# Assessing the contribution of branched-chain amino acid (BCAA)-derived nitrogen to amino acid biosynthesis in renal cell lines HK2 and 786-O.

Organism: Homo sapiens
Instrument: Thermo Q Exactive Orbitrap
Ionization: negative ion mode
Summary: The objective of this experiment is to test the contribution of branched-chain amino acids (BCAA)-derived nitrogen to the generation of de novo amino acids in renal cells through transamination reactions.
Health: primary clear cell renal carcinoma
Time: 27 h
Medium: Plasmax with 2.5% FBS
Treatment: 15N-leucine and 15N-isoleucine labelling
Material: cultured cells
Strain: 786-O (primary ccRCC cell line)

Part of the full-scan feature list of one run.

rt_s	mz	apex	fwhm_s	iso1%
847	313.930	2.9e5	70	-
847	238.127	1.2e5	265	-
847	240.143	6.1e4	229	-
848	391.907	4.7e4	37	-
850	142.917	1.7e5	70	-
850	314.930	5.4e4	36	-
851	78.959	5.7e5	9	-
851	138.019	5.7e5	10	-
851	102.056	2.7e5	8	-
852	105.936	5.5e5	8	-
852	129.092	3.8e5	8	-
852	125.900	1.5e5	15	-
852	99.925	1.1e5	13	-
853	94.993	2.5e5	14	-
853	80.917	2.4e5	6	-
853	219.185	7.0e4	14	-
853	194.914	5.0e4	12	-
855	198.953	8.5e4	258	-
855	137.035	5.4e4	219	-
856	125.900	1.4e5	17	-
856	382.820	5.4e4	84	-
857	129.055	1.9e5	23	-
857	219.163	8.1e4	203	-
857	268.739	5.8e4	88	-
857	194.896	5.4e4	17	-
857	156.066	5.1e4	66	-
857	94.977	4.9e4	38	-
859	144.975	3.9e5	13	-
859	316.849	6.7e4	68	-
859	197.902	4.7e4	96	-
860	157.123	8.5e5	7	-
861	94.993	2.7e5	9	-
861	131.082	1.3e5	16	-
861	266.740	5.1e4	58	-
864	481.976	3.1e5	49	10
864	95.980	3.0e5	60	-
864	93.019	5.7e4	222	-
866	84.009	6.0e5	12	-
866	188.092	5.6e4	112	-
868	95.980	3.1e5	47	-
868	96.960	1.7e5	27	-
870	121.029	7.0e5	10	-
870	78.959	4.6e5	6	-
870	117.928	2.9e5	50	-
873	80.917	2.2e5	20	-
873	118.918	1.6e5	80	-
874	157.123	8.6e5	10	-
874	78.919	1.6e5	5	-
874	125.900	1.4e5	16	-
874	134.894	6.0e4	98	-
875	144.975	3.8e5	25	-
877	209.008	1.4e5	16	-
877	244.170	5.6e4	6	-
878	138.019	5.7e5	5	-
878	194.896	5.7e4	30	-
879	156.942	4.7e5	90	-
879	143.915	2.4e5	147	-
881	121.029	6.8e5	8	-
881	321.058	6.4e5	10	13
881	192.911	3.9e5	156	-
881	196.903	3.2e5	130	-
881	80.917	2.4e5	12	-
881	303.047	1.6e5	10	-
881	342.043	1.2e5	9	-
881	216.050	9.4e4	10	-
882	84.009	5.9e5	22	-
882	78.919	1.9e5	23	-
882	125.900	1.4e5	14	-
882	240.050	9.5e4	10	-
882	159.527	9.4e4	8	-
883	85.029	1.6e5	18	-
885	96.977	2.3e5	23	-
885	338.988	1.7e5	98	-
885	94.038	1.5e5	169	-
885	132.923	8.4e4	235	-
885	110.024	6.9e4	274	-
887	121.029	6.8e5	13	-
887	99.925	1.3e5	36	-
889	94.993	3.7e5	9	-
890	129.092	4.4e5	42	-
891	80.917	2.1e5	12	-
892	196.909	1.1e5	151	-
892	118.926	9.3e4	146	-
895	101.024	1.9e5	182	-
895	258.890	1.2e5	178	-
896	134.961	1.7e5	128	-
896	155.107	5.8e4	266	-
898	84.009	6.0e5	24	-
898	144.975	4.0e5	14	-
898	94.993	3.7e5	9	-
900	78.959	3.0e5	8	-
902	156.942	5.6e5	29	-
902	102.056	2.3e5	43	-
902	252.485	5.2e4	8	-
903	80.916	2.2e5	8	-
903	485.197	5.2e4	18	-
904	78.919	1.6e5	5	-
905	521.982	1.7e5	67	-
907	105.936	6.7e5	8	-
907	154.947	4.8e5	74	-
907	85.029	1.5e5	38	-
908	146.965	5.9e5	38	-
909	96.977	2.0e5	10	-
911	84.009	5.3e5	4	-
911	155.946	6.6e4	133	-
912	78.959	3.1e5	35	-
913	105.936	6.0e5	13	-
913	232.924	3.5e5	159	-
913	80.916	2.3e5	8	-
913	174.954	1.9e5	195	-
913	99.925	1.3e5	14	-
913	233.923	6.2e4	110	-
914	121.029	6.7e5	25	-
914	154.947	5.6e5	17	-
914	173.957	2.8e5	187	16
914	125.899	1.5e5	8	-
916	156.942	5.5e5	8	-
916	164.035	1.8e5	213	-
917	219.184	7.2e4	49	-
918	134.961	2.0e5	12	-
922	80.916	2.2e5	14	-
922	114.056	1.5e5	121	-
924	144.975	4.5e5	18	-
924	103.999	2.2e5	102	-
924	115.920	8.7e4	154	-
925	84.009	6.3e5	6	-
925	95.980	3.2e5	16	-
925	78.919	1.8e5	14	-
927	125.900	1.5e5	14	-
930	94.977	5.0e4	22	-
931	156.942	6.0e5	16	-
933	76.970	2.2e5	131	-
934	84.009	5.9e5	40	-
934	140.919	1.6e5	221	-
934	294.178	5.7e4	195	-
935	154.947	4.6e5	22	-
936	138.019	5.6e5	14	-
936	102.056	2.4e5	14	-
936	125.900	1.4e5	8	-
938	99.925	1.2e5	19	-
940	78.919	1.9e5	18	-
940	126.905	7.9e4	112	-
942	121.029	6.9e5	18	-
942	123.902	4.7e5	69	-
942	129.092	4.6e5	97	-
943	144.975	4.5e5	26	-
943	80.916	2.1e5	11	-
943	96.977	2.1e5	10	-
943	322.861	5.0e4	106	-
944	156.942	6.5e5	14	-
944	125.900	1.8e5	26	-
944	115.003	1.0e5	32	-
945	94.993	5.0e5	19	-
945	102.056	2.2e5	22	-
945	85.029	1.6e5	118	-
945	219.185	7.6e4	50	-
949	156.942	6.5e5	5	-
949	138.019	5.7e5	5	-
949	280.872	1.1e5	181	-
949	129.019	7.1e4	106	-
951	123.902	4.6e5	22	-
951	134.961	2.1e5	39	-
952	143.915	1.9e5	25	-
953	78.919	1.7e5	13	-
954	80.917	2.3e5	35	-
954	98.024	2.3e5	9	-
956	78.959	2.1e5	12	-
958	115.003	9.0e4	30	-
962	121.029	6.7e5	34	-
962	102.056	2.3e5	22	-
962	452.808	4.8e4	143	-
965	346.844	1.1e5	162	-
965	256.890	8.3e4	144	-
966	125.899	1.4e5	13	-
968	94.993	6.1e5	10	-
968	138.019	5.8e5	6	-
968	144.975	5.0e5	19	-
969	78.959	1.8e5	8	-
970	156.942	7.0e5	19	-
970	107.934	3.0e5	17	-
970	219.185	7.9e4	25	-
973	125.900	1.4e5	9	-
974	138.019	5.3e5	10	-
974	83.036	5.4e4	178	-
976	84.009	5.4e5	6	-
976	219.184	7.4e4	57	-
982	123.902	5.1e5	17	-
982	80.916	2.2e5	8	-
983	84.009	5.3e5	6	-
983	117.928	3.7e5	89	9
983	98.024	2.6e5	89	-
983	143.915	2.1e5	72	-
983	78.919	2.1e5	18	-
983	114.934	1.7e5	187	-
983	145.123	1.4e5	72	-
983	125.899	1.4e5	5	-
983	99.925	1.2e5	76	-
983	134.894	9.2e4	5	-
983	190.918	6.7e4	155	-
983	219.166	6.7e4	18	-
